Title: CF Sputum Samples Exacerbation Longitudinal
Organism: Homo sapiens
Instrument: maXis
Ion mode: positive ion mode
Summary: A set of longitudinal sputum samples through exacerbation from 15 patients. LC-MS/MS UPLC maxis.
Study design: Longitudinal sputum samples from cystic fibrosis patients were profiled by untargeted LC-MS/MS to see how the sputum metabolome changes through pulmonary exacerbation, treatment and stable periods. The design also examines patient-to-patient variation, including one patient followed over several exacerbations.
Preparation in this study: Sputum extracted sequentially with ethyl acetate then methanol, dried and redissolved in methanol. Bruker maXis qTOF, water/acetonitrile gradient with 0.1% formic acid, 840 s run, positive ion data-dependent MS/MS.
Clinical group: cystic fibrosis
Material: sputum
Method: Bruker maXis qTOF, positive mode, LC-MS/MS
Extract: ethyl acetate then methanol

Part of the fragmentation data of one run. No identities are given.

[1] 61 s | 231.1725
97.9905,608
116.0042,475
116.9665,433
117.9544,617
123.0113,492
129.0998,483
130.9379,508
132.9336,492
133.9820,600
136.9516,467
142.9836,633
150.9594,508
155.9194,517
158.9700,892
164.9225,567
168.9234,500
169.9467,508
170.9626,442
173.0534,483
173.9342,558
176.9843,467
189.1458,450
192.9557,467
200.9461,608
201.9460,500
206.9372,567
211.9081,483
212.9168,1000

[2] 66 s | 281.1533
103.0605,192
119.0506,248
120.0952,186
130.1035,201
136.0776,1000
139.0863,211
142.9765,173
144.9130,204
164.9379,176
166.9710,182
167.9238,311
174.8883,195
185.9243,245
194.0908,192
198.0255,186
198.9220,198
200.0712,173
201.9217,201
206.8828,208
213.9439,217
227.8850,173
230.9219,195
239.8866,223
240.9111,236
243.9043,176
248.9404,198
260.9147,314
269.9253,204

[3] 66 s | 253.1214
103.0532,680
107.0483,451
120.0794,1000
128.9483,343
131.9991,366
153.0451,394
155.9268,389
155.9716,343
161.0100,406
164.9762,686
165.8952,366
177.9210,383
183.9160,657
184.9135,371
191.9204,343
191.9507,428
194.9124,446
195.9975,383
198.9195,497
200.9272,903
203.9079,366
216.9359,531
218.9346,943
218.9713,349
234.9487,983
236.9454,617
239.9358,371
247.9241,383

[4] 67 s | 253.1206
119.9513,331
120.0812,1000
125.9891,271
141.9787,275
143.9491,322
146.9493,288
160.9115,279
164.9736,305
165.9054,266
167.9156,266
173.9368,339
175.9265,275
176.8969,271
176.9790,262
179.9727,309
183.9221,283
189.9376,262
193.0414,301
198.9269,537
199.9237,266
200.9285,747
212.9291,348
216.9357,743
217.9259,369
218.9400,747
230.9367,288
234.9491,648
236.9490,318

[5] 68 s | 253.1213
115.9999,382
118.9225,169
120.0823,1000
129.0659,185
134.0949,163
135.9450,185
136.0842,198
152.0716,226
164.9660,241
165.9075,235
169.9181,229
178.9270,179
182.9809,176
183.9134,285
185.9081,204
190.9181,176
198.9208,649
199.9177,198
200.9280,367
201.9259,185
205.9364,232
207.9347,210
216.9306,784
226.9590,213
230.9341,188
232.9253,201
234.9447,527
236.9447,706

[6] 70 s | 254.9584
110.9754,273
131.9236,241
145.0016,237
149.9122,241
155.9268,265
158.9308,498
159.9587,257
164.0260,237
167.0147,321
168.9250,369
169.9441,257
174.9488,297
183.9113,414
191.9452,313
195.9139,269
196.9180,249
198.9298,1000
199.9249,430
200.9574,245
212.9262,558
216.9335,502
218.9371,859
221.9381,249
230.9279,285
232.9344,277
234.9536,470
236.9504,916
248.9501,281

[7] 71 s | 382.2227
130.0831,496
188.1344,446
189.0144,503
229.1440,460
247.0537,561
257.8742,503
272.8409,446
280.1777,503
283.8608,446
285.1230,460
288.8992,460
295.1945,503
300.1355,460
312.6938,432
312.9156,741
313.2086,1000
315.1869,453
316.8745,432
323.3766,554
326.6919,518
329.8991,453
333.1372,489
335.0543,489
337.1559,460
346.8946,446
349.2077,626
352.4172,460
358.0587,554

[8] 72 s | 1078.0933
157.0847,1000
157.1669,25
158.0863,443
159.0864,150
175.0278,82
223.1434,82
274.9423,93
498.1505,142
764.3621,126
850.6093,142
878.9759,131
905.6383,120
944.0201,60
960.7195,63
969.2015,112

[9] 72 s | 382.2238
110.0730,492
113.0733,616
129.1053,940
130.0853,589
131.0541,443
136.0623,351
147.1160,368
170.0609,378
176.0139,368
186.1271,384
200.0471,438
270.8852,357
280.9405,1000
286.9338,389
294.9313,481
296.1356,400
298.8922,508
299.0814,373
299.8253,384
302.8776,389
309.9233,389
312.9140,497
313.2023,378
325.8867,389
325.9226,476
331.2133,470
334.8637,362
364.0678,389

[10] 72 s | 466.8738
83.0157,290
221.0998,272
221.1356,268
269.1160,272
325.8831,268
334.8814,316
343.1351,316
344.1939,426
348.8508,303
351.3868,259
352.8717,360
354.9136,268
355.3712,298
363.1964,254
370.8854,987
370.9236,360
370.9658,298
371.8813,351
372.8822,324
388.8974,1000
388.9322,298
389.8250,368
400.8811,307
419.3268,276
436.2647,303
447.8468,259
450.5295,307
450.6646,259

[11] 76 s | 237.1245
98.9879,439
103.0625,553
117.9328,431
120.0807,821
120.9561,488
130.0740,455
132.9061,471
134.9236,471
142.9836,650
146.0195,439
152.9564,439
154.0241,431
162.0058,504
162.0597,561
162.9375,593
166.0849,463
167.9201,480
168.9312,431
183.9128,805
198.9284,895
200.9281,780
218.9357,1000
222.9395,488
225.0173,439
232.8554,431
232.9465,455
233.9561,545
234.9515,504

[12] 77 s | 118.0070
106.9659,1000

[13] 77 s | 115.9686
97.9570,1000
97.9895,935
110.9838,754

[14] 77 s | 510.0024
174.9778,336
249.1163,321
328.1576,314
337.8396,431
346.8501,467
352.1221,547
369.3844,409
370.8777,423
382.1497,343
387.0519,336
388.8915,1000
390.6585,328
394.8843,380
400.9409,358
410.8444,445
413.0782,547
413.1793,387
416.3326,328
427.8423,358
428.1140,365
428.8399,460
430.8523,438
432.0350,431
432.8503,358
466.8753,438
493.2233,467
505.2964,321
507.4953,423

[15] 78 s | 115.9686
89.9568,1000
110.9733,700

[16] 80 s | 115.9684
97.9925,1000

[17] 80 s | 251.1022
118.0026,277
133.9797,352
136.9306,310
154.9655,357
157.0472,305
157.9188,357
165.9362,282
175.0462,333
176.0878,310
177.0531,329
180.9524,291
182.9378,484
190.9511,390
191.9460,1000
194.9081,282
194.9374,301
195.0763,296
197.2505,272
198.9267,465
198.9633,301
199.9711,305
203.9375,357
204.9323,484
206.9143,310
216.9315,690
221.9292,305
234.9440,418
247.1069,286

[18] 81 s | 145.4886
88.9551,317
97.9592,303
103.9595,204
106.0076,434
107.9645,326
115.9709,575
116.9342,181
117.0547,240
117.9436,77
118.0667,208
118.8922,95
119.0680,217
122.0162,303
124.0170,385
124.9739,543
125.9735,244
126.9560,258
127.0525,195
133.9806,1000
134.0094,271
134.9721,294
136.9353,262
142.9870,430

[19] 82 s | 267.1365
92.0566,198
120.0818,1000
122.0684,178
125.0704,248
127.0480,208
129.1048,215
130.0853,242
138.0555,191
147.1182,198
149.0752,185
152.9515,332
156.8876,211
159.0914,232
162.9394,349
168.0786,181
173.1346,171
180.9513,359
182.9459,181
185.8674,188
185.8999,191
186.9026,201
188.0361,174
198.9368,238
199.9345,174
201.9427,215
208.9490,208
218.9368,309
251.9135,238

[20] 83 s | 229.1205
110.0674,333
112.0241,368
118.9442,357
123.0113,339
134.9421,327
140.9538,380
143.0860,357
147.9328,427
159.9763,310
161.9381,345
162.9375,380
163.9375,427
170.9626,327
173.9280,404
174.9541,322
179.9140,368
181.9593,363
183.1209,386
189.9541,398
191.9418,1000
193.9633,316
194.9707,322
196.9711,322
200.9433,316
203.1782,544
208.9259,409
212.9183,421
214.9319,322

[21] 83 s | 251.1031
92.0337,320
97.9937,473
118.9486,308
121.9892,337
130.0490,337
145.9546,379
146.9252,325
155.9219,343
158.9249,343
164.9276,432
173.9053,325
173.9315,391
176.9378,320
178.9223,355
180.9513,385
191.9447,331
192.9418,361
198.9253,544
199.9282,468
200.9489,325
208.9313,592
212.9217,544
216.9338,468
230.9370,320
232.9617,314
234.9499,1000
239.9312,379
240.1086,331

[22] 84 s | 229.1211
114.0915,492
118.0898,492
119.0723,485
132.1043,446
134.0673,508
136.9749,469
138.0134,469
140.9557,531
141.9527,477
148.9610,485
156.0362,539
157.9463,631
158.9685,1000
162.9452,508
168.9570,731
170.0141,454
173.9369,531
176.0535,477
180.9513,516
182.9390,554
183.9715,461
191.9385,792
192.9446,516
199.1024,461
200.9469,969
204.9380,477
205.9335,469
212.9185,754

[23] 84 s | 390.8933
129.1043,474
149.0218,500
157.1395,621
173.0874,491
223.0840,517
232.9465,474
276.9093,604
294.9005,1000
312.9085,879
313.9179,672
314.7066,552
333.9295,500
335.9291,491
336.8965,612
337.9384,586
338.3775,517
339.0295,552
344.9217,526
345.0460,483
345.8575,578
346.8723,517
359.8913,612
366.1707,483
368.1232,517
369.3920,483
372.8985,638
382.1497,517
388.9160,509

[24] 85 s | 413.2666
158.0889,309
213.1354,277
225.2294,313
258.0117,290
272.9264,378
274.8532,286
274.8913,373
275.8869,295
292.9070,300
299.9184,281
314.8630,350
315.0915,290
320.9049,300
329.8832,290
330.2158,277
333.8568,456
334.8867,295
335.7650,309
348.1969,332
352.8774,1000
356.8659,304
356.8960,332
357.8742,300
368.0927,295
370.2876,281
370.7895,286
370.8877,428
405.1722,383

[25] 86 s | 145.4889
88.9511,213
90.9183,29
91.0531,213
92.0566,237
97.9588,271
97.9905,68
104.0102,251
104.9542,217
106.0050,469
106.9619,594
115.0587,242
115.9677,304
116.0621,246
116.9324,531
117.0577,295
118.0625,203
122.0200,232
124.0180,584
124.9740,1000
132.8556,275
133.9810,681
134.9430,217
134.9826,633
138.9510,522
142.0357,348
142.0665,184
142.9866,792
143.0727,256

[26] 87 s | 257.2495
97.9905,308
106.0642,323
118.9703,283
124.9748,465
128.0076,364
129.1134,293
142.9867,717
147.9111,288
152.9562,359
158.9281,475
170.9600,288
182.9620,313
183.9181,550
185.9313,298
194.9117,359
194.9457,303
200.1428,379
200.9240,561
207.7855,313
216.9284,677
217.9361,379
218.9397,955
220.9282,288
234.9391,1000
236.9506,505
237.9566,510
252.9505,414
254.9627,495

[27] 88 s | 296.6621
123.0223,387
129.1007,439
167.0456,478
184.1160,452
196.1201,439
203.1101,387
205.1973,426
218.0857,484
224.0064,419
231.1215,394
232.9310,658
239.9421,471
245.1367,419
250.9397,465
253.1184,536
254.1263,439
257.2482,458
260.9189,1000
262.8904,406
266.9167,400
269.9197,439
270.9230,516
278.0962,452
278.1489,600
278.9054,619
278.9101,394
279.9334,671
280.9145,387

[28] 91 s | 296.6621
104.0691,622
111.1180,699
113.0311,660
120.0820,1000
129.1046,631
132.0928,660
135.9519,708
140.0314,670
153.9500,670
163.0315,622
173.1312,971
193.0441,670
195.9139,708
210.0292,757
214.9201,932
216.9469,612
217.9447,757
223.9358,748
228.9241,708
230.8765,641
231.9392,622
232.9253,612
234.9089,622
247.8990,650
261.9218,845
267.9452,622
269.9269,612
278.9030,961

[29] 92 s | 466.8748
146.0580,295
187.0795,355
322.3896,340
335.8649,330
347.1801,340
350.8900,640
351.0213,265
352.8696,490
355.1648,280
360.2501,280
366.8489,290
367.3654,325
368.1270,350
368.8974,335
370.8864,890
371.8822,540
376.3092,415
384.2184,265
388.3647,285
388.8953,1000
390.3557,350
390.8976,275
415.3667,325
420.4115,295
425.8276,310
425.8687,405
443.1798,275
454.1654,300

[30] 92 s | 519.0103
120.0625,496
212.1023,588
244.1126,479
274.1674,555
350.1456,521
363.8438,571
367.9629,513
393.8886,555
395.3654,849
395.4881,496
412.8234,571
416.7226,521
418.8379,496
419.0538,487
421.3955,504
424.8444,588
425.8645,538
444.8111,723
447.8637,504
450.8421,538
451.4998,630
468.7004,546
490.9805,529
498.4880,1000
498.7726,487
498.9992,546
507.5199,487
516.8456,479

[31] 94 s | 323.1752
113.0719,808
120.0254,528
120.0815,888
124.0154,456
134.9471,440
146.0652,520
163.0849,440
166.0182,576
183.1128,552
193.8857,440
203.9193,488
229.9249,440
236.8661,712
240.9883,552
243.0938,432
245.8727,496
248.0557,632
253.8916,480
254.9042,448
260.1387,480
260.9146,1000
263.8820,520
270.9310,544
271.0522,584
286.0378,448
291.8904,608
296.9084,504
312.1134,448

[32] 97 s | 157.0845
88.9507,493
89.9493,269
97.9601,269
97.9945,332
106.9646,448
111.9609,206
115.9700,484
116.9333,287
119.9557,273
120.9437,354
123.9556,188
124.9742,1000
125.9511,265
133.8254,305
133.9817,794
134.0719,112
134.9444,404
134.9819,202
135.1340,166
135.9450,273
138.9529,785
142.9861,928
146.9807,287
152.9507,704
154.9492,242

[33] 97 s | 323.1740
97.9905,330
120.0814,1000
134.9421,433
141.0726,366
146.0597,325
155.1177,309
166.0915,443
166.8938,299
170.9600,433
178.1485,325
192.9446,340
193.0386,325
195.9084,330
200.9433,361
204.8781,299
210.1099,309
218.9006,335
231.9270,330
234.9007,376
238.8982,320
242.0863,325
251.9103,304
253.9265,309
262.9098,299
269.9265,325
277.1313,309
281.9059,387
291.9109,304

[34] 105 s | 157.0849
88.9524,443
91.0265,82
94.0957,90
97.9587,973
100.9520,165
104.9460,204
106.9668,702
115.9700,259
116.9336,224
120.9394,314
122.9484,196
124.0354,310
124.9731,757
125.9722,259
133.9544,78
133.9796,1000
134.0028,51
134.9433,208
136.9493,298
136.9726,192
138.9314,333
138.9502,259
139.9467,129
142.9860,263
143.0336,71
143.9801,59
152.9491,380
152.9688,212

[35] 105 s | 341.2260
110.0734,1000
221.9232,209
230.9249,226
231.9392,293
237.0898,223
243.9313,251
251.1285,209
254.1803,247
259.0837,240
263.1824,226
263.9420,275
266.9135,213
274.2094,502
278.9120,408
281.9018,219
289.1293,272
298.8902,244
299.9129,206
300.9015,254
303.8708,244
312.9167,230
314.2125,216
322.1895,219
322.9013,258
329.8868,240
332.7040,247
333.2135,268
338.9190,293

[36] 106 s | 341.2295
110.0736,1000
115.0864,259
129.1017,215
165.1373,215
197.9331,276
218.0975,249
218.1269,259
229.1621,215
234.9114,290
237.0224,283
238.0346,218
241.8882,232
260.0681,259
261.9329,273
268.8712,249
270.9211,232
271.9245,239
276.1632,242
277.9062,215
281.8872,276
288.9059,280
290.9034,232
298.1954,256
300.1286,225
308.9134,218
320.9154,235
330.0422,218
332.7183,252

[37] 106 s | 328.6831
102.0568,251
110.0733,1000
116.0749,283
153.1288,333
155.0905,251
176.0350,292
191.9369,265
199.1277,269
203.9590,402
209.0554,297
213.0308,283
222.1437,311
224.8947,279
231.1064,274
233.9226,329
234.9099,288
242.0585,297
252.9095,333
254.8693,260
260.9514,288
263.1380,379
263.9046,448
270.9190,461
282.9127,260
288.9059,274
295.8788,311
297.9158,338
326.8790,338

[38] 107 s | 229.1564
98.9800,397
110.0799,514
113.0713,377
116.9320,336
117.9335,665
122.9693,315
123.0753,377
123.0952,308
134.9449,459
140.9609,384
145.9258,370
151.0426,315
158.1240,479
158.9735,459
163.9476,349
166.9453,363
174.9671,315
176.9804,418
177.9148,315
178.9037,418
182.9405,322
188.9679,425
194.9124,1000
197.9247,349
200.9505,521
201.1069,308
204.9465,404
207.9576,336

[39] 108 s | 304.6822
120.0800,793
129.1050,948
132.1020,595
135.0392,629
195.9111,578
212.9187,888
213.9276,561
224.8950,569
227.8802,1000
230.9388,586
233.0772,612
241.9192,517
242.0554,543
245.8988,862
253.1786,535
254.9201,517
258.1555,526
260.9258,569
262.9329,517
263.9066,948
264.9059,888
268.0820,509
269.9132,569
274.9126,672
281.1246,535
282.9294,664
287.7198,509
295.1945,543

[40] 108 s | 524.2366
136.0740,1000
249.1638,915
250.1598,493
250.1855,487
259.1125,362
262.0674,441
279.0982,500
292.9201,355
302.9625,493
314.8867,500
315.8480,467
341.8386,395
366.1501,428
379.8694,500
384.6867,368
385.1006,460
386.8248,415
391.3827,421
394.8709,388
401.9338,408
404.7677,421
407.8687,375
410.1508,434
418.4755,493
433.9358,375
438.8666,395
448.9678,428
452.8940,382

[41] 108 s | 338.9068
110.0743,1000
224.0839,249
227.9045,261
228.9241,289
229.0085,300
238.1482,261
240.9166,304
242.9449,296
245.0775,304
246.1286,300
253.1719,289
258.9128,277
262.9227,265
263.1870,296
271.0883,277
272.0887,253
273.0284,285
276.1723,885
278.9299,462
280.9244,285
281.2013,257
285.1888,261
290.8904,277
300.9084,257
302.8898,356
308.9007,289
319.7257,289
331.2143,277

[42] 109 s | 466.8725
158.0864,292
216.1005,346
232.1544,327
272.0493,257
275.9034,302
283.0968,317
294.1150,277
315.1551,287
330.4111,327
352.8839,292
353.8758,287
359.3931,292
364.1019,312
365.8680,282
370.8866,1000
372.8119,287
372.8807,431
379.1328,302
379.4351,272
388.3490,337
388.8921,579
394.4202,292
409.8849,297
427.3402,262
428.4889,287
434.3256,297
434.5081,272
459.1797,327

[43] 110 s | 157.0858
88.9526,106
97.9600,303
98.9582,354
100.9340,162
105.0398,273
106.9650,535
111.9651,288
115.9666,298
116.9329,788
117.9284,177
118.9269,344
124.9737,601
133.9769,1000
134.9422,606
138.9502,288
139.9467,247
140.0102,318
140.9585,136
142.9574,232
142.9878,571
148.9488,263
152.9535,419

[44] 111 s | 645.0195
168.0735,585
227.9646,723
330.9974,800
376.9194,800
381.2438,662
388.1882,800
442.8531,631
444.2656,862
465.8567,662
471.0904,800
485.1110,600
500.1692,692
506.8320,815
514.8070,984
515.2948,523
522.2665,508
526.7653,523
537.3788,1000
540.7473,769
546.7758,954
550.7899,569
564.7919,984
567.8942,908
570.8242,769
572.7944,800
582.1298,538
628.7601,492
643.2852,446

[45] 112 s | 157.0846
88.9517,284
90.9505,237
97.9600,474
100.9560,250
104.9012,164
106.9615,302
116.9323,401
116.9708,82
120.9254,112
122.9500,241
124.9758,651
125.9713,310
127.1669,263
127.8793,233
133.9792,1000
134.9426,461
134.9846,332
136.9389,422
138.9497,328
140.9610,155
142.9870,599
143.9825,216
146.9734,73
148.9707,220
152.9529,513

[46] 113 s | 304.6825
113.0734,387
115.0883,358
120.0821,333
136.0610,323
138.0929,309
140.0927,348
166.0798,353
176.8890,353
188.8065,314
191.1134,338
204.9304,323
210.1157,319
212.9291,309
227.8864,539
240.9389,377
245.8976,476
255.0313,314
258.9074,314
261.9265,319
262.9129,323
262.9241,309
263.9129,1000
266.1207,319
269.9196,368
277.0285,373
280.9411,314
282.1198,417
294.1833,471

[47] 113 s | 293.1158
101.9492,412
115.0864,419
124.9948,385
129.1023,817
167.9316,493
197.9219,406
213.9555,480
214.9272,426
215.8987,493
215.9543,527
221.9281,385
224.8989,683
225.0860,412
228.9271,439
229.9370,446
230.9340,581
231.9239,459
232.9253,426
233.8952,933
239.9329,432
249.9022,419
251.9124,777
253.8948,432
255.8799,419
260.9212,412
269.9206,1000
270.9081,426
285.9031,446

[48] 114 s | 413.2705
123.9689,487
211.0139,380
219.0508,440
257.8900,380
279.1293,387
296.8943,427
298.1254,433
299.0642,473
299.1812,380
301.1484,393
302.0833,493
318.8829,567
320.9020,646
321.3969,447
328.0423,380
332.8684,527
334.8669,874
335.3676,453
345.8671,413
350.8728,540
353.8730,440
360.8698,380
364.8733,513
367.1311,393
368.8875,547
370.8355,433
370.8906,1000
376.1316,433

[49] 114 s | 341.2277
110.0714,1000
111.0730,375
129.1360,243
185.1312,754
207.1262,401
209.9196,276
212.1458,765
235.1529,283
236.1824,250
240.1744,287
243.8981,298
244.9174,412
249.9085,265
253.1667,338
256.1736,246
258.1587,239
262.9356,276
263.1811,349
274.2126,423
276.1735,842
280.1722,423
281.8826,261
291.9026,360
297.1971,291
299.9018,261
304.8997,243
313.0318,254
319.7226,382

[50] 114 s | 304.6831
120.0813,607
129.1091,351
142.0238,417
147.1182,351
148.9634,417
152.0618,387
190.0830,345
194.9139,423
200.9423,387
201.0335,351
206.0392,399
227.8824,595
230.9279,375
243.8981,440
244.9185,464
251.1591,381
253.1628,506
256.1385,399
260.9193,405
262.9098,369
262.9387,393
263.9082,1000
264.9048,631
265.0471,428
266.8907,357
269.8969,363
281.9203,738
283.9111,351

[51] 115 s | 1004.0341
579.8320,101
782.3101,56
793.9256,175
794.0826,142
804.6159,110
825.1188,119
838.7462,77
847.0491,223
909.3254,169
926.7824,39
942.9136,148
944.0092,1000
944.4176,53
944.7357,151
944.9946,220
945.4882,39
945.9984,92
946.0758,77
946.7983,71
947.4230,65
971.5760,80
992.2993,62
